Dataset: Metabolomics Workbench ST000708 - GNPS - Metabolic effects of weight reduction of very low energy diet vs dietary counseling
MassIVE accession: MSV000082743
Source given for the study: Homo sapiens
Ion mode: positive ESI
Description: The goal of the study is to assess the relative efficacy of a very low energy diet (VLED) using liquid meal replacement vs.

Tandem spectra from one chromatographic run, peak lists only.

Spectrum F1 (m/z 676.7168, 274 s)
S over 33%: 338.341 339.344. M 8 to 33%: 321.314 322.316. W up to 8%: 303.306 304.306 617.182.

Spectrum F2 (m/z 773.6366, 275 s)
S over 33%: 184.071 436.309 773.642. M 8 to 33%: 376.287 435.393 436.398. W up to 8%: 125.007 184.087 185.075 714.146.

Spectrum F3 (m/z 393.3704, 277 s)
S over 33%: 149.022 150.026 151.028. M 8 to 33%: 109.102 167.033 168.036 169.037 281.165 393.372. W up to 8%: 280.162.

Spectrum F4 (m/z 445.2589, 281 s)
S over 33%: 427.250. M 8 to 33%: 164.981 179.000 247.056 296.995 428.288 428.372. W up to 8%: 280.984 298.980 428.317.

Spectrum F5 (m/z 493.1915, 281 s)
S over 33%: 493.192. M 8 to 33%: 102.127 223.052 287.020. W up to 8%: 159.082 335.192 433.156 437.118 476.297 476.337.

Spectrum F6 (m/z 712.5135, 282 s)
S over 33%: 88.111 89.116 643.306 644.305 712.509. M 8 to 33%: 486.889 621.285. W up to 8%: 167.105 173.151.

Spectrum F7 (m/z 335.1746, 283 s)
S over 33%: 335.175. M 8 to 33%: 149.025 213.174 223.052 243.171 271.206 274.909 283.142. W up to 8%: 141.072 215.143.

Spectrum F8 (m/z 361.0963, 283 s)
S over 33%: 361.096. M 8 to 33%: 164.075 223.050 240.988 256.931 301.038. W up to 8%: 91.060 105.034 147.019 215.142.

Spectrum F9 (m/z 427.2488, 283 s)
S over 33%: 427.255. M 8 to 33%: 178.996 247.071. W up to 8%: 164.981 164.994 165.002 180.972 323.024.

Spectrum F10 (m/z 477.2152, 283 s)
S over 33%: 335.175 417.156. M 8 to 33%: 223.049 271.204 279.115 305.031 361.095. W up to 8%: 213.160 215.143 477.215.

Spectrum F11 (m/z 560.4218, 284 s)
S over 33%: 560.425. M 8 to 33%: 88.110 441.350.

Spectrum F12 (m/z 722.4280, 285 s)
S over 33%: 621.309 722.423. M 8 to 33%: 102.128. W up to 8%: 433.151 509.182 565.246.

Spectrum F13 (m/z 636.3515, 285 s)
S over 33%: 621.257 621.306. W up to 8%: 223.061 509.189.

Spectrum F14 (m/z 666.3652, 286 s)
S over 33%: 621.307 666.367. M 8 to 33%: 509.183. W up to 8%: 433.148 453.118 565.245.

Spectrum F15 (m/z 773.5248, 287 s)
S over 33%: 219.174 773.523. M 8 to 33%: 191.142 338.280 622.315 756.491. W up to 8%: 153.104 307.263 337.270 738.604.

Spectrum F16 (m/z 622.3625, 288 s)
S over 33%: 509.183 510.187 566.249. M 8 to 33%: 223.051 279.113 280.117 336.180 453.120 454.124 565.243.

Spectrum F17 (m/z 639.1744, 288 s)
S over 33%: 622.311. M 8 to 33%: 454.125 509.183 510.187 566.249. W up to 8%: 223.051 335.176 336.179 453.121 565.245.

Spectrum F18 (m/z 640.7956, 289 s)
S over 33%: 623.314. M 8 to 33%: 510.189 511.190 567.251 624.316. W up to 8%: 454.124 455.122 566.241 568.257 622.312.

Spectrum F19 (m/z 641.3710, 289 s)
S over 33%: 624.318. M 8 to 33%: 511.190 512.192 568.253. W up to 8%: 455.127 456.129 567.252 623.317.

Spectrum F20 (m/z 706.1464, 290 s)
S over 33%: 357.064 358.067 359.066 373.101 375.091 447.120 449.113. M 8 to 33%: 343.013 431.088 448.107.

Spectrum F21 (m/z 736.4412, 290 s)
S over 33%: 116.143 736.442. M 8 to 33%: 547.467 547.490 621.309. W up to 8%: 116.108 622.298 622.325 623.336 718.375.

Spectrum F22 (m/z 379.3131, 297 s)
S over 33%: 214.954 379.318. M 8 to 33%: 258.959. W up to 8%: 127.086 154.932 172.947 256.967 257.001 275.014 318.996.

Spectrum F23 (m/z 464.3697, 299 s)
S over 33%: 74.098 464.370. M 8 to 33%: 343.023 419.322 431.084 446.383 447.106 447.129. W up to 8%: 88.115 149.030.

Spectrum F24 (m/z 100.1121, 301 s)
S over 33%: 55.057 83.087 100.114. W up to 8%: 53.045 58.067.

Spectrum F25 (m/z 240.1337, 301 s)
S over 33%: 85.041 127.086 198.093 240.135. M 8 to 33%: 149.021 198.125. W up to 8%: 84.085 157.972 180.977.

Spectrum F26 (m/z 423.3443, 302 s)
S over 33%: 151.080 165.093 177.091 191.098 193.121 214.990 219.137 302.966 307.223 355.297.

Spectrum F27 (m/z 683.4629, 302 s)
S over 33%: 683.463. M 8 to 33%: 59.060 623.312. W up to 8%: 409.245 519.828.

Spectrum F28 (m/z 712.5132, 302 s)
S over 33%: 712.503. M 8 to 33%: 88.112. W up to 8%: 597.477 597.504.

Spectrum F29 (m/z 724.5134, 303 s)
S over 33%: 102.128 184.068 335.243 683.236 697.524. M 8 to 33%: 183.101 185.079 364.264 390.263 623.299.

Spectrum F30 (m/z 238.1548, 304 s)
S over 33%: 196.136 221.154 238.158. M 8 to 33%: 84.083 112.052 137.056 178.009 196.160. W up to 8%: 179.081.

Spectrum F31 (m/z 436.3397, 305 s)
S over 33%: 149.022 391.285 436.343. M 8 to 33%: 167.030 213.937 271.971 279.159. W up to 8%: 376.023 406.228 419.316.

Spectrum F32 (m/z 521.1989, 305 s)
S over 33%: 417.157 521.204. M 8 to 33%: 147.020. W up to 8%: 147.137 165.035 210.995 229.002 335.211 361.111.

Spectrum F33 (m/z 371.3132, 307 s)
S over 33%: 129.054 355.086 371.312. M 8 to 33%: 59.063 73.047 101.057 129.071 241.181 259.185 270.142.

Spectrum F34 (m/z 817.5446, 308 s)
S over 33%: 688.393 817.537. M 8 to 33%: 219.174 470.230 526.290 632.331 744.451 800.513. W up to 8%: 179.105 364.185.

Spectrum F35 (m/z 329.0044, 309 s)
S over 33%: 98.986 174.990 253.000 329.003. M 8 to 33%: 181.051 250.994. W up to 8%: 62.966 80.972 196.924 268.888.

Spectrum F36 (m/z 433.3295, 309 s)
S over 33%: 149.025 433.327. M 8 to 33%: 71.086 275.169 289.177. W up to 8%: 57.071 85.106 141.166 149.046 307.196.

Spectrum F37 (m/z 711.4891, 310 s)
S over 33%: 59.065. M 8 to 33%: 88.108 88.112 184.068 321.226. W up to 8%: 89.118.

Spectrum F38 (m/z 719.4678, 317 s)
S over 33%: 219.173 702.440 719.467. M 8 to 33%: 496.283. W up to 8%: 184.074 203.141 461.140 604.555 646.362 701.518.

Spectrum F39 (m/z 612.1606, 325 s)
S over 33%: 281.050 297.081 355.069 612.169. M 8 to 33%: 207.031 223.059 595.133. W up to 8%: 266.996 299.072 371.103.

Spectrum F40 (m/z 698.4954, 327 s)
S over 33%: 653.435 698.496. M 8 to 33%: 119.085. W up to 8%: 519.384 533.389 638.138 638.188 639.425 696.294.

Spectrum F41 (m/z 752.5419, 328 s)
S over 33%: 569.450 693.441. M 8 to 33%: 146.980 547.470 653.447. W up to 8%: 100.111.

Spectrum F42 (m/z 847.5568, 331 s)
S over 33%: 847.558. M 8 to 33%: 219.173 552.341 770.506. W up to 8%: 574.260 686.365 730.537 752.512 770.526 830.516.

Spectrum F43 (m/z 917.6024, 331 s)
S over 33%: 469.360 470.369. M 8 to 33%: 219.173 471.367 471.390 524.280 694.455 753.550 900.504. W up to 8%: 752.520.

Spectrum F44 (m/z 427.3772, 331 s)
S over 33%: 185.114. M 8 to 33%: 57.069 139.133 315.257. W up to 8%: 97.099.

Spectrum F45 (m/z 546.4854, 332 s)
S over 33%: 100.111 546.483. M 8 to 33%: 83.088. W up to 8%: 55.059 529.362.

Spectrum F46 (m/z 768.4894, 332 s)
S over 33%: 768.490. M 8 to 33%: 709.414. W up to 8%: 162.956 184.071 310.269 361.266 547.471 585.431 766.022.

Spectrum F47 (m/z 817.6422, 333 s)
S over 33%: 730.533. M 8 to 33%: 184.072. W up to 8%: 219.171 220.175 339.288 744.423 800.567.

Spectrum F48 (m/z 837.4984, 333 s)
S over 33%: 752.521 837.491. M 8 to 33%: 652.530 693.448. W up to 8%: 547.467 569.454 652.551.

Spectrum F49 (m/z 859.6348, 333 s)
S over 33%: 413.266 859.628. M 8 to 33%: 469.333 469.366. W up to 8%: 411.953 752.536.

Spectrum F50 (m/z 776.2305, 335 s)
S over 33%: 355.068 371.100 776.229. M 8 to 33%: 281.050 341.016 429.087 445.118 503.105 741.193. W up to 8%: 266.998.

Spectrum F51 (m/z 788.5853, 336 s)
S over 33%: 603.523 730.533. M 8 to 33%: 184.073 601.515 602.525. W up to 8%: 313.240.

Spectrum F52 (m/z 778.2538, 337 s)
S over 33%: 595.465 719.458. M 8 to 33%: 355.068 357.068 371.101 373.100 573.485 743.193. W up to 8%: 281.047 372.101.

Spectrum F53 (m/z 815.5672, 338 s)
S over 33%: 757.552. M 8 to 33%: 184.072. W up to 8%: 219.173 233.188 756.548.

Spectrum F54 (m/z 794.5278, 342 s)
S over 33%: 361.269 387.287 735.436. M 8 to 33%: 184.073 310.272 336.285 339.294 340.292 609.525 776.506.

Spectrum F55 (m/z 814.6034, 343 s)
S over 33%: 756.549. M 8 to 33%: 184.072 814.600. W up to 8%: 625.517 629.530 806.494.

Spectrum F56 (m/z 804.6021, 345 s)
S over 33%: 219.174 220.177 221.180 787.532. M 8 to 33%: 222.183. W up to 8%: 203.142 204.145 703.563 731.470 801.987.

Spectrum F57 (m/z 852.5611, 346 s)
S over 33%: 852.551. M 8 to 33%: 669.482 793.464. W up to 8%: 69.047 647.509 669.523 765.554 792.540 835.551 849.856.

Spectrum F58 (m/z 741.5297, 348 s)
S over 33%: 741.526. M 8 to 33%: 552.503 682.454. W up to 8%: 162.954 184.074 551.503 558.455 703.577 725.553 726.563.

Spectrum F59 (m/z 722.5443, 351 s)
S over 33%: 722.550. M 8 to 33%: 693.017. W up to 8%: 88.113 102.128 184.074 337.272 502.494 520.517 581.510 705.482.

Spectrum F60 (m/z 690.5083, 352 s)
S over 33%: 575.501. M 8 to 33%: 673.490 690.501. W up to 8%: 184.064 575.455 673.448.
